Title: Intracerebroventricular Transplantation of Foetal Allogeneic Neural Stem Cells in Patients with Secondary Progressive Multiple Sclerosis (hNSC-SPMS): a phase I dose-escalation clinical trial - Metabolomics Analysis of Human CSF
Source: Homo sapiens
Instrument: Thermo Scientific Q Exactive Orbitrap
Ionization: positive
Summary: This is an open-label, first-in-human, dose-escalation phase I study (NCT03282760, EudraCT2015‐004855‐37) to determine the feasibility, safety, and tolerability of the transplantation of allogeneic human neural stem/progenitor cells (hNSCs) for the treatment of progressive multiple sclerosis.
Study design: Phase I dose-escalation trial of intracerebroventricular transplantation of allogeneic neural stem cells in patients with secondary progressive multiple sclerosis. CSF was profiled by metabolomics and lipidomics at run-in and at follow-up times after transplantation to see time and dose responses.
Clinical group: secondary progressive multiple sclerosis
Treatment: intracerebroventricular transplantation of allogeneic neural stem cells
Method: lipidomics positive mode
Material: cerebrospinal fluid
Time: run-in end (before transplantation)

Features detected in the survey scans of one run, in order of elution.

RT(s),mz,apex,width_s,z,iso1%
46,210.9904,6.7e4,6,-,-
46,253.9964,6.2e4,6,-,-
46,287.0967,6.2e4,9,-,-
46,419.0649,6.0e4,5,-,-
46,208.0315,5.1e4,5,-,-
46,192.9795,4.7e4,6,-,-
46,413.0604,4.2e4,5,-,-
46,291.1934,3.6e4,20,-,-
46,595.0094,3.4e4,31,-,-
46,275.0242,2.4e4,15,-,-
47,180.9782,9.5e4,59,-,-
47,206.0773,8.6e4,49,-,-
47,288.0783,4.6e4,5,-,-
47,191.0002,3.8e4,9,-,-
47,338.3411,3.4e4,24,-,-
47,153.1021,2.5e4,27,-,-
48,519.1965,2.1e5,8,1,23
48,846.4406,1.9e5,5,1,62
48,516.3322,9.6e4,8,-,-
48,529.2908,8.6e4,9,-,-
48,504.2957,8.1e4,8,-,-
48,226.1091,6.1e4,70,-,-
48,133.0649,5.4e4,6,-,-
48,553.0209,4.2e4,36,-,-
48,362.9567,3.8e4,37,-,-
48,515.2750,3.5e4,6,-,-
48,146.1175,2.8e4,36,-,-
48,142.0712,2.3e4,10,-,-
50,135.0802,1.4e5,8,-,-
50,488.2994,1.0e5,9,1,45
50,455.2531,8.5e4,6,-,-
50,490.2797,8.1e4,10,-,-
50,191.0853,3.6e4,5,-,-
50,825.3843,2.6e4,10,-,-
50,277.1755,2.0e4,26,-,-
51,183.0614,1.5e5,65,1,13
51,513.0063,6.2e4,33,-,-
51,391.0122,4.2e4,32,-,-
51,143.0356,3.3e4,54,-,-
51,148.1331,2.3e4,22,-,-
52,471.0183,7.3e4,47,1,42
52,222.0550,5.5e4,58,-,-
52,199.0389,5.1e4,91,-,-
52,203.0931,3.8e4,54,-,-
53,227.1058,8.0e4,79,-,-
53,202.1286,5.2e4,81,-,-
53,568.9984,3.9e4,35,-,-
53,249.1847,2.6e4,5,-,-
53,611.1660,2.3e4,26,-,-
53,528.9834,2.3e4,16,-,-
53,200.1130,2.1e4,21,-,-
55,241.0858,1.6e5,118,-,-
55,431.0037,7.3e4,32,1,29
55,486.9952,6.4e4,35,-,-
55,183.0978,4.2e4,54,-,-
56,241.0358,7.7e4,82,-,-
56,160.0454,5.4e4,60,-,-
56,144.0324,4.1e4,58,-,-
56,280.9540,2.2e4,22,-,-
56,446.9799,2.1e4,18,-,-
57,198.9889,6.2e4,43,-,-
57,225.0715,2.7e4,31,-,-
57,405.9949,2.4e4,18,-,-
57,185.0590,2.4e4,21,-,-
59,491.1778,1.3e5,7,-,-
59,432.2509,8.3e4,5,-,-
59,488.3136,7.7e4,8,-,-
59,450.2011,6.7e4,5,-,-
59,221.0869,5.6e4,61,-,-
59,444.9850,2.2e4,9,-,-
59,364.0161,2.2e4,23,-,-
59,540.1469,1.8e4,13,-,-
60,827.4097,2.7e4,8,-,-
60,182.0661,2.5e4,31,-,-
60,242.1234,2.0e4,9,-,-
60,326.0242,1.9e4,12,-,-
60,246.1435,1.9e4,14,-,-
61,179.0762,6.9e4,41,-,-
61,195.0540,2.0e4,16,-,-
61,167.1542,1.8e4,16,-,-
63,169.1334,1.9e4,16,-,-
63,218.0329,1.9e4,18,-,-
64,413.0726,1.4e5,13,1,26
64,389.0152,1.4e5,55,-,-
64,429.0467,5.4e4,7,-,-
64,399.2504,4.2e4,5,-,-
64,391.0906,2.8e4,13,-,-
64,260.0803,2.6e4,17,-,-
64,369.2615,2.4e4,9,-,-
64,206.9889,1.9e4,13,-,-
64,239.1488,1.9e4,22,-,-
65,297.2035,1.3e5,5,-,-
65,487.0917,1.2e5,8,1,39
65,503.0654,5.9e4,8,-,-
65,197.1285,1.6e4,13,-,-
66,167.0484,1.5e5,74,-,-
66,349.0004,8.6e4,31,-,-
66,331.1879,7.0e4,6,-,-
66,202.0559,5.6e4,59,-,-
66,385.1193,4.9e4,10,-,-
66,407.1011,4.2e4,5,-,-
66,487.2799,3.9e4,9,-,-
66,290.2686,3.7e4,43,-,-
66,415.1505,3.2e4,8,-,-
66,363.1561,3.0e4,18,-,-
66,381.1668,2.6e4,19,-,-
66,424.2172,2.4e4,14,-,-
66,300.0237,2.4e4,21,-,-
66,210.1201,2.3e4,18,-,-
66,297.2422,1.9e4,17,-,-
66,241.0492,1.7e4,16,-,-
68,158.0124,1.3e5,59,-,-
68,441.2243,8.7e4,42,1,31
68,483.2714,8.6e4,37,-,-
68,404.9928,8.5e4,52,-,-
68,327.2527,5.9e4,46,-,-
68,288.2895,4.6e4,8,-,-
68,390.0166,4.4e4,54,-,-
68,505.1982,3.7e4,28,-,-
68,597.2002,3.5e4,55,-,-
68,379.1303,3.3e4,18,-,-
68,274.2739,3.1e4,21,-,-
68,368.0715,2.7e4,23,-,-
68,319.0549,2.7e4,21,-,-
68,218.1064,2.6e4,31,-,-
68,531.2713,2.3e4,9,-,-
68,364.9784,2.3e4,17,-,-
68,187.0826,2.3e4,31,-,-
68,420.9696,2.3e4,19,-,-
68,369.0670,2.2e4,19,-,-
68,177.0798,1.9e4,13,-,-
69,367.2452,5.2e4,26,-,-
69,221.1173,4.2e4,13,-,-
69,398.2955,4.1e4,13,-,-
70,359.0560,9.9e4,15,-,-
70,158.0488,5.1e4,51,-,-
72,334.1155,1.3e5,7,-,-
72,176.9842,9.3e4,6,-,-
72,419.0649,7.1e4,9,-,-
72,441.0469,5.7e4,5,-,-
72,348.0388,4.9e4,44,-,-
72,291.0555,4.3e4,6,-,-
72,521.1361,4.1e4,59,-,-
72,184.0567,3.8e4,55,-,-
72,307.0122,3.4e4,65,-,-
73,208.0313,2.2e5,5,-,-
73,153.0032,2.2e5,5,-,-
73,212.0806,1.8e5,6,-,-
73,267.0342,1.8e5,6,-,-
73,192.9793,1.7e5,5,-,-
73,287.0968,1.7e5,7,-,-
73,194.0297,1.7e5,5,-,-
73,266.0868,1.7e5,6,-,-
73,303.0550,1.7e5,6,-,-
73,373.0807,1.6e5,6,-,-
73,433.0622,1.6e5,5,-,-
73,133.0132,1.6e5,5,-,-
73,288.0785,1.5e5,7,-,-
73,253.9963,1.5e5,8,-,-
73,193.0501,1.5e5,5,-,-
73,254.0139,1.5e5,6,-,-
73,170.0341,1.4e5,5,-,-
73,251.0030,1.3e5,5,-,-
73,177.1254,1.3e5,6,-,-
73,289.0757,1.2e5,6,-,-
73,487.0790,1.2e5,4,-,-
73,270.0678,1.2e5,9,-,-
73,449.0499,1.1e5,6,-,-
73,268.0888,1.0e5,7,-,-
73,308.0251,9.4e4,7,-,-
73,244.1029,8.9e4,66,-,-
73,271.0651,8.6e4,6,-,-
73,166.0543,8.2e4,51,-,-
73,286.0086,8.1e4,7,-,-
73,290.0580,7.6e4,6,-,-
73,208.0395,7.5e4,6,-,-
73,134.6393,6.8e4,6,-,-
73,438.6129,6.8e4,6,-,-
73,253.1454,6.7e4,6,-,-
73,247.0115,6.2e4,6,-,-
73,272.0477,6.0e4,6,-,-
73,184.0454,5.9e4,81,-,-
73,265.0186,5.4e4,10,-,-
73,291.0378,4.8e4,7,-,-
73,273.0447,4.8e4,5,-,-
73,383.0471,4.8e4,50,-,-
73,308.1161,4.7e4,7,-,-
73,439.1876,4.6e4,26,-,-
73,163.0633,3.8e4,52,-,-
73,457.1983,3.8e4,15,-,-
73,162.0664,3.8e4,75,-,-
73,177.1018,3.7e4,10,-,-
73,241.2159,3.2e4,42,-,-
74,185.0822,2.0e5,110,1,21
74,433.1374,2.0e5,5,-,-
74,435.0550,1.7e5,6,-,-
74,397.2924,1.7e5,14,-,-
74,361.0071,1.1e5,4,-,-
74,473.0812,7.0e4,5,-,-
74,200.9965,3.5e4,44,-,-
